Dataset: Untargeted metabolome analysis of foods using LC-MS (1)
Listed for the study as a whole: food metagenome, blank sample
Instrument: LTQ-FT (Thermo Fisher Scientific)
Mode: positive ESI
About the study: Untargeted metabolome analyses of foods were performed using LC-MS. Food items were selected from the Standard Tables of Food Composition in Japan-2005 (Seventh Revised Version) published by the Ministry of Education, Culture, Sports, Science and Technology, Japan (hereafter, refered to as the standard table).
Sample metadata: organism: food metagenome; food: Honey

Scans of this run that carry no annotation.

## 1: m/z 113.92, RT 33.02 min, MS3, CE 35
m/z (Th)	95.870
I	100.0

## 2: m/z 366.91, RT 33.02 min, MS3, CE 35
m/z (Th)	208.200	230.146	269.115	300.493	301.265	322.110	324.180	336.910	348.083	349.178
I	100.0	35.9	22.6	41.2	17.2	17.2	19.9	11.9	10.6	20.1

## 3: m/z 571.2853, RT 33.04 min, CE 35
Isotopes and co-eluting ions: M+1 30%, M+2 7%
m/z (Th)	188.005	205.006	553.205
I	47.2	100.0	2.8

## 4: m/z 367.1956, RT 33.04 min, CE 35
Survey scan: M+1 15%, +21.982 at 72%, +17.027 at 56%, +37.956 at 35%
m/z (Th)	186.984	204.895	217.100	229.212	247.096	259.113	271.071	276.799	298.173	314.251	331.208	332.236	349.065	350.249
I	25.5	100.0	8.9	8.8	11.1	5.1	9.6	15.4	10.1	8.6	17.0	6.9	95.2	10.5

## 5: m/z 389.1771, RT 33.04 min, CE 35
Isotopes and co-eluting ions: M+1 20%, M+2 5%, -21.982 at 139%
m/z (Th)	227.088	228.166	299.258	329.014	371.336
I	100.0	5.0	4.6	2.2	3.9

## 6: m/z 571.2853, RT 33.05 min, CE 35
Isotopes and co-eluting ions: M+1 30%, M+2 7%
m/z (Th)	188.072	189.116	190.187	205.031	206.094	207.107	392.335	410.681	412.287	483.346	492.010	521.267	537.931	555.409
I	32.4	17.2	8.3	100.0	70.3	22.4	11.2	5.8	8.1	8.1	12.3	4.2	5.5	42.5

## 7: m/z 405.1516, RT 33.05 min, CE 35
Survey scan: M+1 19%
m/z (Th)	204.947	206.125	297.306	338.419	339.320	344.982	357.339	366.838	368.792	369.411	379.297	385.110	387.219	388.249
I	40.8	27.7	12.4	13.5	22.9	10.9	13.2	15.1	26.1	16.0	23.7	90.4	100.0	13.7

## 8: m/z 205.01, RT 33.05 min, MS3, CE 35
m/z (Th)	188.016
I	100.0

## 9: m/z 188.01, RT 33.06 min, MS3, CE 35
m/z (Th)	143.946	146.023	169.923
I	12.1	100.0	2.0

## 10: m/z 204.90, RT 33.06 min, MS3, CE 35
m/z (Th)	76.491	187.891
I	48.2	100.0

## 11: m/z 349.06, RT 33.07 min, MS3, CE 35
m/z (Th)	168.859	187.031	202.168	229.187	245.281	253.059	271.175	276.372	278.421	283.472	295.328	320.963	331.166	332.107
I	19.3	12.7	36.4	30.4	8.6	34.2	35.6	21.9	11.1	8.3	13.1	11.9	100.0	24.6

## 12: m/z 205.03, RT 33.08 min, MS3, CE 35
m/z (Th)	188.042
I	100.0

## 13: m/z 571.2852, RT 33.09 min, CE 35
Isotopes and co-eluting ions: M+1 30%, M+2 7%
m/z (Th)	188.050	204.994
I	35.9	100.0

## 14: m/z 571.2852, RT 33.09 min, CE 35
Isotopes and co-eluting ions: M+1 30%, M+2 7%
m/z (Th)	187.968	189.098	205.042	206.090	536.263	554.169	555.345
I	56.9	24.5	100.0	97.9	2.6	2.5	2.3

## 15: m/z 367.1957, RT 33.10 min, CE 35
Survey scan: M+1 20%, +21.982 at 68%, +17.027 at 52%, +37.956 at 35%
m/z (Th)	169.051	187.091	204.886	217.048	229.214	247.162	271.108	277.040	280.154	324.866	331.178	349.155	357.944	358.804
I	3.5	25.6	65.8	4.5	12.1	18.4	8.9	8.5	3.6	9.1	12.9	100.0	9.0	3.7

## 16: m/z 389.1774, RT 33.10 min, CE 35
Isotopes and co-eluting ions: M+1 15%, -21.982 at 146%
m/z (Th)	227.134	228.158	299.231	353.816	361.425	371.198
I	100.0	5.6	5.4	3.3	2.3	4.8

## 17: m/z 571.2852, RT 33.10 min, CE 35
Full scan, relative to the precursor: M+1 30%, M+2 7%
m/z (Th)	188.144	189.040	190.158	205.017	206.026	207.029	361.026	366.935	369.104	392.137	428.294	536.385	546.292	555.223
I	94.5	41.5	37.8	100.0	87.2	25.1	7.5	8.5	9.9	20.0	9.8	15.5	26.8	74.3

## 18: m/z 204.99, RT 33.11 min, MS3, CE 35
m/z (Th)	188.048
I	100.0

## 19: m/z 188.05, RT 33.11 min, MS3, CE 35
m/z (Th)	144.102	146.046	170.006
I	13.3	100.0	7.5

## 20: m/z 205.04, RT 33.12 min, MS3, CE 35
m/z (Th)	188.062
I	100.0

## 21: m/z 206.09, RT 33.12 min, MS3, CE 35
m/z (Th)	188.938
I	100.0

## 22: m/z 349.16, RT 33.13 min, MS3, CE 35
m/z (Th)	172.778	187.150	206.878	209.002	210.999	219.017	271.049	283.071	285.175	289.162	303.018	314.343	319.005	331.135
I	16.9	40.9	38.3	9.1	31.5	19.8	11.2	11.3	11.3	11.3	14.8	27.9	9.9	100.0

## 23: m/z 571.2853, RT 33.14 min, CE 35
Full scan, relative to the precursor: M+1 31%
m/z (Th)	187.979	204.985	553.204
I	39.5	100.0	2.2

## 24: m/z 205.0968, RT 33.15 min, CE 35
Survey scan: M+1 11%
m/z (Th)	188.027
I	100.0

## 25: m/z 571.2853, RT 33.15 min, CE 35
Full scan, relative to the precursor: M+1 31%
m/z (Th)	186.940	188.007	189.059	204.980	206.011	367.957	482.367	514.847	554.159
I	4.2	48.6	26.5	100.0	70.3	2.5	3.1	2.6	7.2

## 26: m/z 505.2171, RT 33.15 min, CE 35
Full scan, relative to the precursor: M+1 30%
m/z (Th)	146.192	187.999	204.989	307.278	310.306	341.048	354.435	385.246	421.050	451.231	469.141	487.118	495.925
I	2.5	36.3	100.0	7.6	2.6	2.1	3.4	3.4	18.6	8.9	8.9	59.6	2.7

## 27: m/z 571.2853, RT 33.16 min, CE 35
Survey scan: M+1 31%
m/z (Th)	188.004	188.962	205.000	206.048	207.159	392.196	392.883	411.407	439.786	501.660	512.987	526.478	555.323	556.588
I	39.9	33.0	100.0	55.2	21.7	6.3	4.6	6.5	5.9	5.1	6.7	8.3	29.7	12.0

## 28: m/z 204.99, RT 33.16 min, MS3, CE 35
m/z (Th)	188.067
I	100.0

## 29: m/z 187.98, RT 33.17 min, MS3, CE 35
m/z (Th)	144.049	146.016	170.086
I	12.5	100.0	7.9

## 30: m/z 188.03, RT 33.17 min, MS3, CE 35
m/z (Th)	144.114	146.025	169.968
I	11.0	100.0	2.7
